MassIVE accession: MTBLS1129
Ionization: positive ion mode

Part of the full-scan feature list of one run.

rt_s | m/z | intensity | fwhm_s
608 | 576.409 | 6.7e3 | 8
608 | 558.484 | 6.2e3 | 5
608 | 230.141 | 3.5e3 | 33
609 | 245.099 | 3.8e3 | 4
609 | 625.386 | 3.4e3 | 4
610 | 229.142 | 9.8e3 | 5
610 | 248.055 | 3.9e3 | 8
610 | 349.182 | 3.8e3 | 29
611 | 164.118 | 4.3e3 | 28
611 | 450.288 | 4.2e3 | 69
611 | 152.118 | 3.4e3 | 92
612 | 430.377 | 2.1e4 | 6
612 | 245.096 | 3.4e3 | 3
613 | 102.128 | 1.2e4 | 53
613 | 236.070 | 6.1e3 | 14
613 | 808.576 | 3.5e3 | 13
614 | 576.411 | 6.2e3 | 5
614 | 349.187 | 3.8e3 | 2
614 | 217.104 | 1.5e4 | 14
614 | 190.108 | 3.8e3 | 23
614 | 229.142 | 1.1e4 | 4
614 | 247.167 | 4.2e3 | 11
615 | 124.202 | 7.8e3 | 106
615 | 236.073 | 6.2e3 | 2
615 | 576.405 | 5.8e3 | 8
615 | 349.180 | 3.5e3 | 2
623 | 229.142 | 9.3e3 | 7
623 | 247.167 | 3.9e3 | 6
623 | 450.292 | 3.7e3 | 2
623 | 162.106 | 3.9e3 | 4
623 | 217.104 | 1.4e4 | 10
624 | 450.287 | 3.5e3 | 4
624 | 488.355 | 4.3e3 | 7
627 | 102.091 | 7.8e3 | 2
628 | 786.600 | 3.6e3 | 2
628 | 220.023 | 6.1e3 | 15
628 | 724.560 | 4.0e3 | 4
629 | 582.360 | 3.6e3 | 2
629 | 724.569 | 3.6e3 | 8
630 | 338.340 | 1.7e4 | 2
630 | 310.311 | 1.4e4 | 2
630 | 140.999 | 1.2e4 | 1
630 | 167.992 | 9.1e3 | 2
630 | 212.073 | 4.3e3 | 2
630 | 315.078 | 4.1e3 | 2
631 | 111.091 | 1.6e4 | 6
631 | 663.490 | 3.6e3 | 8
631 | 274.276 | 3.5e3 | 3
632 | 97.076 | 1.1e4 | 4
633 | 234.037 | 9.0e3 | 4
633 | 437.191 | 8.1e3 | 9
633 | 247.167 | 3.7e3 | 3
634 | 337.103 | 5.8e3 | 3
634 | 316.926 | 3.7e3 | 3
635 | 359.239 | 2.1e4 | 3
635 | 149.931 | 1.5e4 | 2
635 | 121.966 | 1.4e4 | 2
635 | 138.102 | 1.1e4 | 7
635 | 185.114 | 1.0e4 | 4
635 | 301.073 | 9.2e3 | 3
635 | 150.102 | 8.0e3 | 7
635 | 879.734 | 7.9e3 | 5
635 | 425.213 | 7.9e3 | 3
635 | 326.875 | 7.8e3 | 3
635 | 441.295 | 7.0e3 | 2
635 | 488.355 | 5.8e3 | 4
635 | 316.930 | 4.5e3 | 2
635 | 62.930 | 4.5e3 | 2
635 | 881.752 | 4.3e3 | 3
635 | 455.312 | 4.0e3 | 2
635 | 444.330 | 3.6e3 | 4
635 | 236.070 | 1.7e4 | 4
635 | 148.086 | 1.6e4 | 3
635 | 713.440 | 1.2e4 | 3
635 | 189.113 | 9.1e3 | 4
635 | 447.903 | 9.0e3 | 2
635 | 204.123 | 6.9e3 | 2
635 | 191.127 | 6.4e3 | 3
635 | 162.102 | 6.0e3 | 6
635 | 177.113 | 5.4e3 | 6
635 | 100.111 | 5.3e3 | 6
635 | 420.883 | 5.2e3 | 2
635 | 605.436 | 4.1e3 | 2
635 | 216.920 | 3.9e3 | 2
635 | 583.878 | 3.9e3 | 2
635 | 175.098 | 3.9e3 | 7
635 | 179.127 | 3.7e3 | 4
635 | 719.850 | 3.6e3 | 1
635 | 217.104 | 2.0e4 | 5
635 | 576.408 | 1.3e4 | 3
635 | 620.434 | 1.0e4 | 2
635 | 110.071 | 8.6e3 | 5
635 | 664.458 | 6.7e3 | 2
635 | 206.138 | 6.2e3 | 2
635 | 90.976 | 4.9e3 | 2
636 | 900.564 | 2.4e4 | 1
636 | 854.563 | 2.1e4 | 2
636 | 872.531 | 1.6e4 | 2
636 | 860.591 | 1.4e4 | 1
636 | 393.209 | 2.3e4 | 1
636 | 437.235 | 2.0e4 | 2
636 | 721.474 | 1.5e4 | 3
636 | 825.536 | 1.5e4 | 2
636 | 800.520 | 1.2e4 | 2
636 | 784.862 | 1.1e4 | 2
636 | 709.578 | 1.1e4 | 2
636 | 773.504 | 8.6e3 | 2
636 | 866.512 | 7.8e3 | 2
636 | 750.039 | 2.1e4 | 1
636 | 752.051 | 2.1e4 | 1
636 | 765.060 | 2.1e4 | 1
636 | 385.900 | 2.0e4 | 1
636 | 594.477 | 2.0e4 | 2
636 | 797.629 | 1.9e4 | 2
636 | 826.536 | 1.8e4 | 2
636 | 328.898 | 1.8e4 | 2
636 | 544.338 | 1.8e4 | 2
636 | 476.308 | 1.6e4 | 2
636 | 838.622 | 1.5e4 | 2
636 | 785.068 | 1.4e4 | 1
636 | 730.529 | 1.4e4 | 2
636 | 794.073 | 1.3e4 | 1
636 | 423.767 | 1.3e4 | 2
636 | 831.545 | 1.2e4 | 2
636 | 738.529 | 1.2e4 | 2
636 | 784.066 | 1.2e4 | 1
636 | 729.585 | 1.2e4 | 3
636 | 856.567 | 1.2e4 | 2
636 | 720.580 | 1.2e4 | 2
636 | 974.487 | 1.1e4 | 2
636 | 490.815 | 1.1e4 | 3
636 | 701.553 | 1.1e4 | 2
636 | 401.763 | 1.0e4 | 1
636 | 736.588 | 1.0e4 | 2
636 | 199.950 | 9.6e3 | 1
636 | 894.540 | 9.6e3 | 2
636 | 791.052 | 9.6e3 | 2
636 | 822.644 | 9.6e3 | 2
636 | 846.499 | 7.6e3 | 1
636 | 303.216 | 6.3e3 | 1
636 | 814.638 | 2.3e4 | 1
636 | 425.783 | 2.2e4 | 2
636 | 721.583 | 2.2e4 | 2
636 | 403.769 | 2.2e4 | 2
636 | 577.517 | 2.1e4 | 3
636 | 390.768 | 2.0e4 | 2
636 | 603.530 | 2.0e4 | 3
636 | 425.277 | 1.9e4 | 2
636 | 339.218 | 1.8e4 | 2
636 | 405.789 | 1.8e4 | 2
636 | 383.787 | 1.7e4 | 2
636 | 776.551 | 1.7e4 | 1
636 | 143.980 | 1.7e4 | 2
636 | 627.527 | 1.6e4 | 3
636 | 456.758 | 1.5e4 | 2
636 | 385.280 | 1.4e4 | 2
636 | 373.270 | 1.4e4 | 2
636 | 395.759 | 1.4e4 | 2
636 | 331.842 | 1.4e4 | 2
636 | 772.057 | 1.3e4 | 1
636 | 476.744 | 1.2e4 | 2
636 | 422.230 | 1.2e4 | 2
636 | 717.583 | 1.2e4 | 2
636 | 346.256 | 1.2e4 | 2
636 | 575.498 | 1.1e4 | 3
636 | 381.743 | 1.1e4 | 2
636 | 384.780 | 1.1e4 | 2
636 | 868.519 | 1.0e4 | 2
636 | 223.987 | 9.8e3 | 7
636 | 361.269 | 9.4e3 | 2
636 | 702.542 | 9.1e3 | 2
636 | 858.578 | 8.9e3 | 2
636 | 378.272 | 8.4e3 | 1
636 | 360.218 | 8.2e3 | 2
636 | 418.294 | 7.6e3 | 2
636 | 291.644 | 7.4e3 | 2
636 | 399.973 | 7.2e3 | 1
636 | 363.270 | 6.7e3 | 2
636 | 492.343 | 6.7e3 | 1
636 | 462.823 | 6.6e3 | 2
636 | 415.237 | 6.5e3 | 2
636 | 485.736 | 6.4e3 | 2
636 | 601.516 | 6.1e3 | 2
636 | 532.375 | 5.7e3 | 2
637 | 100.957 | 2.3e4 | 3
637 | 731.606 | 1.7e4 | 2
637 | 299.886 | 1.3e4 | 3
637 | 605.545 | 1.3e4 | 2
637 | 378.755 | 1.3e4 | 2
637 | 481.233 | 1.0e4 | 2
637 | 347.816 | 1.0e4 | 16
637 | 335.166 | 9.0e3 | 2
637 | 408.774 | 8.8e3 | 3
637 | 173.928 | 8.4e3 | 9
637 | 471.720 | 7.0e3 | 2
637 | 480.723 | 5.6e3 | 2
637 | 520.334 | 5.2e3 | 2
637 | 124.956 | 2.0e4 | 5
637 | 407.755 | 1.5e4 | 2
637 | 167.985 | 1.2e4 | 3
